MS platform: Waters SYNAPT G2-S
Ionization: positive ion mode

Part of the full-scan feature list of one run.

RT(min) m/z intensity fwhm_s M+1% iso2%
2.05 301.116 2.0e3 38 - -
2.05 252.123 1.6e3 33 - -
2.13 197.080 3.6e3 21 - -
2.13 379.099 3.3e3 13 - -
2.13 383.095 2.7e3 29 - -
2.19 225.124 3.0e3 42 - -
2.19 308.150 2.4e3 38 - -
2.19 313.126 1.6e3 41 - -
2.42 165.092 2.5e3 58 - -
2.42 179.107 2.0e3 66 - -
2.42 103.055 2.0e3 58 - -
2.42 443.153 1.7e3 37 - -
2.42 237.148 1.0e3 114 - -
2.42 209.154 8.9e2 37 - -
2.48 453.137 3.2e3 34 - -
2.48 441.173 2.9e3 49 - -
2.48 279.085 2.3e3 45 - -
2.48 351.141 2.1e3 29 - -
2.48 207.139 1.9e3 49 - -
2.48 133.065 1.9e3 78 - -
2.48 189.128 1.4e3 66 - -
2.48 419.096 1.4e3 29 - -
2.54 345.153 3.0e3 37 - -
2.54 285.131 2.7e3 41 - -
2.54 315.136 2.6e3 37 - -
2.54 415.157 2.2e3 41 - -
2.54 331.135 2.1e3 25 - -
2.54 291.120 2.1e3 17 - -
2.54 277.106 2.0e3 24 - -
2.54 283.152 1.7e3 49 - -
2.54 161.060 1.7e3 66 - -
2.54 471.183 1.7e3 25 - -
2.54 441.138 1.6e3 37 - -
2.54 177.092 1.4e3 29 - -
2.54 215.106 1.2e3 42 - -
2.62 247.095 3.9e3 46 - -
2.62 242.081 3.8e3 29 - -
2.62 355.101 3.4e3 42 - -
2.62 235.095 3.3e3 29 - -
2.62 135.044 3.2e3 12 - -
2.62 131.086 2.8e3 66 - -
2.62 121.102 2.6e3 32 - -
2.62 105.070 2.6e3 74 - -
2.62 345.210 2.6e3 49 - -
2.62 195.101 2.1e3 29 - -
2.62 417.174 1.3e3 20 - -
2.62 273.075 1.2e3 29 - -
2.62 368.114 8.6e2 32 - -
2.68 371.131 3.9e3 37 - -
2.68 355.173 2.9e3 17 - -
2.68 137.097 2.6e3 22 - -
2.68 323.111 2.5e3 34 - -
2.68 167.071 2.4e3 73 - -
2.68 453.173 2.2e3 29 - -
2.68 245.079 2.2e3 24 - -
2.68 439.159 2.0e3 58 - -
2.68 531.202 2.0e3 29 - -
2.68 280.117 1.8e3 66 - -
2.68 159.117 1.8e3 79 - -
2.68 343.137 1.4e3 41 - -
2.68 433.111 1.4e3 49 - -
2.68 277.143 1.2e3 97 - -
2.76 424.165 1.9e3 61 - -
2.76 445.167 1.7e3 41 - -
2.76 163.112 1.7e3 62 - -
2.76 173.097 1.4e3 20 - -
2.76 223.133 1.2e3 29 - -
2.81 193.086 3.7e3 20 - -
2.81 293.137 3.5e3 66 - -
2.81 297.130 2.8e3 32 - -
2.81 339.142 1.7e3 32 - -
2.81 351.106 1.1e3 40 - -
2.81 374.162 1.1e3 29 - -
2.81 335.145 9.8e2 34 - -
2.81 266.138 8.4e2 65 - -
2.81 312.149 6.6e2 29 - -
2.90 359.131 3.2e3 34 - -
2.90 335.158 3.0e3 20 - -
2.90 251.090 2.8e3 15 - -
2.90 274.106 2.7e3 24 - -
2.90 233.080 1.7e3 32 - -
2.90 372.237 1.3e3 42 - -
2.90 279.093 1.1e3 77 - -
2.90 461.104 1.1e3 33 - -
2.90 161.133 8.9e2 65 - -
2.95 421.111 3.3e3 62 - -
2.95 281.137 3.3e3 20 - -
2.95 325.162 2.1e3 49 - -
2.95 231.062 1.5e3 15 - -
2.95 151.113 1.1e3 52 - -
2.95 169.123 8.6e2 44 - -
2.95 175.075 8.1e2 33 - -
2.95 251.163 7.9e2 20 - -
3.01 467.152 3.8e3 20 - -
3.01 161.097 3.4e3 20 - -
3.01 253.142 2.8e3 28 - -
3.01 261.073 2.3e3 37 - -
3.01 275.128 2.1e3 32 - -
3.01 451.157 1.3e3 45 - -
3.01 307.152 1.2e3 42 - -
3.01 323.148 1.2e3 45 - -
3.09 311.182 3.3e3 29 - -
3.09 123.081 3.3e3 28 - -
3.09 229.120 3.1e3 49 - -
3.09 405.115 2.3e3 54 - -
3.09 411.164 2.2e3 17 - -
3.09 306.136 1.6e3 24 - -
3.09 297.167 1.3e3 61 - -
3.09 265.143 1.2e3 25 - -
3.09 348.148 1.1e3 25 - -
3.09 229.085 1.0e3 25 - -
3.09 116.071 7.0e2 24 - -
3.15 269.150 3.6e3 24 - -
3.15 260.090 3.4e3 24 - -
3.15 332.152 3.2e3 25 - -
3.15 295.188 2.2e3 45 - -
3.15 357.188 1.4e3 40 - -
3.15 173.096 1.2e3 40 - -
3.15 123.045 1.2e3 20 - -
3.23 107.050 3.3e3 17 - -
3.23 331.174 2.8e3 24 - -
3.23 337.163 2.4e3 24 26 -
3.23 173.133 2.2e3 71 - -
3.23 147.045 2.0e3 25 - -
3.23 187.113 1.3e3 49 - -
3.23 195.066 1.2e3 21 - -
3.23 136.932 1.1e3 173 - -
3.23 194.119 1.1e3 77 - -
3.23 386.154 8.2e2 40 - -
3.23 123.118 7.8e2 85 - -
3.23 165.055 6.6e2 17 - -
3.23 207.113 5.6e2 28 - -
3.29 279.121 3.5e3 20 - -
3.29 253.105 3.3e3 28 - -
3.29 261.110 1.5e3 45 - -
3.29 443.130 1.4e3 24 - -
3.29 391.137 9.0e2 32 - -
3.29 451.165 5.3e2 20 - -
3.37 271.203 3.5e3 28 - -
3.37 473.199 3.5e3 28 - -
3.37 287.146 3.0e3 28 - -
3.37 259.096 2.6e3 24 - -
3.37 431.187 1.8e3 37 - -
3.43 203.070 3.0e3 17 - -
3.43 447.196 3.0e3 20 - -
3.43 225.044 2.9e3 45 - -
3.43 196.018 1.3e3 32 - -
3.43 263.126 1.1e3 37 - -
3.43 229.142 9.5e2 37 - -
3.43 314.141 8.5e2 28 - -
3.43 296.155 7.7e2 44 - -
3.49 117.071 3.8e3 15 - -
3.49 407.095 3.5e3 24 - -
3.49 231.062 1.5e3 32 - -
3.49 427.231 1.2e3 20 - -
3.57 129.067 3.7e3 17 - -
3.57 307.152 3.5e3 17 - -
3.57 429.172 3.2e3 119 - -
3.57 149.060 3.2e3 24 - -
3.57 147.078 2.9e3 17 - -
3.57 309.168 2.6e3 17 - -
3.57 210.116 1.2e3 28 - -
3.57 321.167 1.2e3 49 - -
3.57 408.135 1.1e3 60 - -
3.62 401.141 2.6e3 25 - -
3.62 131.951 6.0e2 61 - -
3.70 231.101 3.7e3 24 - -
3.70 211.131 2.8e3 17 - -
3.70 505.128 2.5e3 13 - -
3.70 477.137 2.3e3 24 - -
3.70 221.117 2.2e3 25 - -
3.70 267.158 2.1e3 37 - -
3.70 173.080 2.0e3 37 - -
3.70 287.131 1.8e3 21 - -
3.70 203.107 1.7e3 12 - -
3.70 211.062 1.4e3 45 - -
3.70 416.076 1.2e3 40 - -
3.70 355.135 1.0e3 25 - -
3.70 271.096 7.9e2 32 - -
3.76 189.091 2.6e3 17 - -
3.76 161.097 1.9e3 33 - -
3.76 152.987 8.2e2 24 - -
3.76 179.107 6.6e2 65 - -
3.76 187.127 5.5e2 57 - -
3.76 207.066 4.1e2 28 - -
3.84 271.152 3.6e3 24 - -
3.84 421.111 3.3e3 15 - -
3.84 443.155 2.6e3 32 - -
3.84 425.178 2.3e3 20 - -
3.84 313.162 1.7e3 32 - -
3.90 217.032 3.6e3 28 - -
3.90 147.045 2.0e3 25 - -
3.90 410.151 2.0e3 82 - -
3.90 291.131 1.0e3 28 - -
3.90 154.967 7.6e2 28 - -
3.90 214.987 7.6e2 40 - -
3.90 196.977 7.6e2 28 - -
3.90 430.177 4.7e2 28 - -
3.96 185.116 2.5e3 28 - -
3.96 126.972 1.3e3 182 - -
3.96 523.253 1.3e3 37 - -
3.96 251.163 4.2e2 48 - -
4.04 180.103 3.6e3 17 - -
4.04 271.206 1.1e3 62 - -
4.04 201.956 1.1e3 187 - -
4.04 331.114 8.2e2 20 - -
4.04 309.080 7.1e2 32 - -
4.04 563.244 6.0e2 20 - -
4.10 261.112 3.4e3 25 - -
4.10 281.100 2.1e3 17 - -
4.10 182.058 2.0e3 33 - -
4.10 467.150 1.8e3 17 - -
4.10 279.157 1.1e3 69 - -
4.10 435.198 8.0e2 33 - -
4.10 110.976 4.9e2 52 - -
4.10 323.147 3.6e2 24 - -
4.18 455.188 2.3e3 121 - -
4.18 221.115 2.0e3 20 - -
4.18 398.144 2.0e3 28 - -
4.18 414.269 6.7e2 133 - -
4.18 319.152 6.3e2 32 - -
4.23 237.111 2.6e3 32 - -
4.23 223.132 1.6e3 52 - -
4.23 253.195 1.0e3 52 - -
4.32 118.066 3.4e3 15 - -
4.32 386.127 3.1e3 45 - -
4.32 750.254 3.1e3 20 - -
4.32 249.149 2.9e3 50 - -
4.32 257.118 2.8e3 28 - -
4.32 219.138 2.3e3 28 - -
4.32 123.081 2.3e3 28 - -
4.32 141.019 1.9e3 45 - -
4.32 199.075 1.7e3 28 - -
4.32 205.122 1.7e3 50 - -
4.32 229.156 1.7e3 25 - -
4.32 159.117 1.6e3 48 - -
4.32 163.112 1.5e3 33 - -
4.32 145.064 1.2e3 33 - -
4.32 143.086 1.2e3 28 - -
4.32 183.117 1.1e3 40 - -
4.32 281.138 8.6e2 57 - -
4.32 217.086 7.4e2 57 - -
4.32 383.075 6.4e2 33 - -
4.32 173.097 6.4e2 85 - -
4.37 221.078 3.7e3 25 - -
4.37 155.060 3.5e3 15 - -
4.37 195.139 3.3e3 20 - -
4.37 177.128 2.4e3 25 - -
4.37 456.189 1.1e3 37 - -
4.37 114.067 9.8e2 33 - -
4.37 215.108 9.1e2 42 - -
4.37 142.967 7.3e2 93 - -
4.43 233.153 2.2e3 24 - -
4.43 275.090 5.8e2 40 - -
4.51 403.090 3.7e3 37 - -
4.51 231.138 3.2e3 28 - -
4.51 172.976 3.1e3 17 - -
4.51 211.132 3.0e3 13 - -
4.51 278.127 3.0e3 20 - -
4.51 281.078 2.9e3 24 - -
4.51 165.128 2.8e3 25 - -
4.51 175.112 2.8e3 17 - -
4.51 292.076 2.4e3 33 - -
4.51 387.162 2.4e3 28 - -
4.51 301.162 2.3e3 28 - -
4.51 382.071 1.8e3 32 - -
4.51 163.076 1.7e3 32 - -
4.51 284.071 1.6e3 25 - -
4.51 157.102 1.4e3 37 - -
4.51 136.121 1.3e3 32 - -
4.51 171.081 1.3e3 33 - -
4.51 415.145 1.2e3 28 - -
4.51 201.128 1.2e3 37 - -
4.51 405.085 1.1e3 45 - -
4.51 181.123 9.2e2 33 - -
4.51 108.090 8.9e2 33 - -
4.51 266.060 8.2e2 32 - -
4.51 141.071 8.2e2 45 - -
4.51 171.117 8.1e2 41 - -
4.51 297.077 7.6e2 33 - -
4.57 227.126 2.6e3 28 - -
4.57 191.144 1.3e3 17 - -
4.57 473.200 9.9e2 12 - -
4.57 232.996 8.8e2 45 - -
4.65 291.121 3.6e3 21 - -
4.65 303.196 3.3e3 17 - -
4.65 197.118 2.2e3 25 - -
4.65 273.111 1.8e3 41 - -
4.65 147.081 1.7e3 16 - -
4.65 294.137 1.3e3 33 - -
4.65 486.234 9.9e2 28 - -
4.65 269.911 6.6e2 121 - -
4.65 313.104 5.0e2 25 - -
4.71 411.199 2.6e3 25 - -
4.71 307.151 2.2e3 25 - -
4.71 130.967 1.1e3 166 - -
4.71 236.939 1.1e3 117 - -
4.71 454.212 6.8e2 28 - -
4.79 268.911 3.1e3 85 - -
4.79 223.170 2.1e3 12 - -
4.79 281.172 2.1e3 20 - -
4.79 138.056 3.1e2 45 - -
4.85 537.230 3.4e3 15 - -
4.85 307.115 2.9e3 33 - -
4.85 165.091 2.4e3 23 - -
4.85 171.150 1.3e3 16 - -
4.85 471.185 8.7e2 33 - -
4.85 313.161 7.8e2 28 - -
4.85 138.990 5.0e2 56 - -
4.90 203.107 3.8e3 15 - -
4.90 171.021 3.2e3 23 - -
4.90 197.081 2.6e3 12 - -
4.90 318.227 2.5e3 28 - -
4.90 219.031 1.5e3 16 - -
4.90 263.128 1.4e3 25 - -
4.90 196.977 1.2e3 20 - -
4.90 149.061 1.2e3 20 - -
4.90 245.117 1.1e3 20 - -
4.90 214.987 8.7e2 28 - -
4.90 469.165 5.8e2 33 - -
4.90 110.976 3.9e2 40 - -
4.90 261.112 3.9e2 25 - -
4.90 125.060 3.6e2 28 - -
4.90 102.013 3.3e2 33 - -
4.98 289.103 3.1e3 28 - -
4.98 125.097 2.2e3 20 - -
4.98 191.107 2.2e3 20 - -
4.98 467.187 2.0e3 17 - -
4.98 149.097 1.7e3 20 - -
4.98 370.224 1.6e3 60 - -
4.98 167.107 8.1e2 28 - -
4.98 286.921 7.4e2 56 - -
4.98 311.085 6.8e2 36 - -
4.98 219.175 3.9e2 32 - -
4.98 124.957 3.5e2 36 - -
4.98 303.053 3.1e2 25 - -
5.04 265.144 2.1e3 20 - -
5.04 316.212 1.7e3 28 - -
5.04 253.195 1.4e3 28 - -
5.04 191.144 1.0e3 13 - -
5.04 255.159 3.2e2 25 - -
5.12 235.170 2.4e3 23 - -
5.12 112.957 1.2e3 100 - -
5.12 411.235 9.2e2 36 - -
5.12 125.987 8.3e2 183 - -
5.12 142.967 7.8e2 73 - -
5.12 232.998 4.9e2 33 - -
5.12 222.960 4.1e2 61 - -
5.12 236.170 3.6e2 36 - -
5.18 190.934 3.8e3 88 - -
5.18 407.166 2.6e3 45 - -
5.18 217.160 1.7e3 12 - -
5.18 245.895 1.6e3 80 - -
5.18 167.918 1.6e3 45 - -
5.18 191.941 1.5e3 101 - -
5.18 218.928 1.2e3 85 - -
5.18 250.900 1.1e3 52 - -
5.18 117.936 9.5e2 137 - -
5.18 114.972 6.4e2 157 - -
5.18 309.937 6.1e2 40 - -
5.18 184.886 4.8e2 48 - -
5.18 290.858 3.8e2 60 - -
5.26 497.142 3.9e3 12 - -
5.26 303.171 2.9e3 15 - -
5.26 180.103 2.9e3 15 - -
5.26 455.188 2.5e3 32 - -
5.26 151.923 1.5e3 73 - -
5.26 208.944 1.5e3 105 - -
5.26 299.128 1.4e3 33 - -
5.26 192.949 8.4e2 162 - -
5.26 150.915 4.9e2 60 - -
5.26 149.907 4.7e2 53 - -
5.26 223.908 4.6e2 36 - -
5.32 140.069 2.0e3 77 - -
5.32 158.962 1.1e3 137 - -
5.32 426.145 9.0e2 43 - -
5.32 563.244 8.6e2 12 - -
5.32 177.091 2.8e2 28 - -
5.37 137.988 3.8e3 109 - -
5.37 113.965 3.7e3 109 - -
5.37 123.081 3.6e3 20 17 -
5.37 203.107 2.4e3 12 - -
5.37 254.024 2.3e3 28 - -
5.37 239.060 2.2e3 36 - -
5.37 153.023 1.2e3 28 - -
5.37 191.070 8.0e2 23 - -
5.37 309.178 5.8e2 28 - -
5.45 195.102 3.5e3 28 - -
5.45 163.076 3.0e3 20 - -
5.45 115.055 2.0e3 16 - -
5.45 209.940 1.1e3 85 - -
5.45 181.934 9.2e2 101 - -
5.45 408.136 8.0e2 23 - -
5.45 440.078 7.2e2 28 - -
5.45 141.959 6.4e2 170 - -
5.45 193.087 6.1e2 20 - -
5.45 107.050 5.1e2 20 - -
5.51 401.178 2.4e3 16 - -
5.51 137.097 2.4e3 16 - -
5.51 203.065 1.8e3 12 - -
